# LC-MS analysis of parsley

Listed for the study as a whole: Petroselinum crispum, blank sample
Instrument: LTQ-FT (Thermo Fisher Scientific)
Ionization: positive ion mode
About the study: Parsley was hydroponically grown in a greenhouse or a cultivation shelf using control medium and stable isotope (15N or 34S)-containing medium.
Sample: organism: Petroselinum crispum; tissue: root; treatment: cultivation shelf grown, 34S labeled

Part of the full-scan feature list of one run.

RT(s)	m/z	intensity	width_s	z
6154	668.606	5.2e4	132	-
6154	540.301	2.4e4	34	-
6156	371.101	4.3e4	17	-
6156	750.203	4.2e4	20	-
6156	568.332	1.8e4	48	-
6160	352.321	9.3e4	20	-
6160	538.389	6.2e4	17	-
6160	964.822	6.0e4	41	-
6160	664.603	6.0e4	20	1
6160	644.591	5.9e4	114	-
6162	484.342	9.4e4	13	1
6162	924.270	4.8e4	17	1
6162	959.687	3.2e4	25	-
6162	730.552	3.2e4	31	-
6162	937.866	2.9e4	31	1
6162	999.298	2.1e4	20	-
6166	491.316	1.5e5	17	-
6166	407.259	8.2e4	14	-
6166	1120.607	4.1e4	35	-
6166	653.583	2.4e4	17	-
6166	576.510	2.1e4	27	-
6169	869.564	4.7e4	47	-
6169	843.097	4.6e4	15	-
6169	848.626	4.4e4	43	-
6169	614.741	4.1e4	56	-
6169	618.423	2.1e4	18	-
6174	663.453	5.3e4	55	-
6174	450.275	1.9e4	15	-
6177	483.724	2.7e4	32	-
6177	518.836	2.6e4	123	-
6179	705.529	3.2e4	58	-
6179	849.623	1.7e4	12	-
6179	249.205	1.4e4	17	-
6181	643.372	8.4e4	8	1
6181	661.386	7.1e4	8	-
6181	804.610	3.2e4	15	-
6183	825.531	4.6e4	41	-
6183	605.397	3.0e4	35	-
6183	1312.099	2.0e4	15	-
6183	805.626	1.9e4	20	-
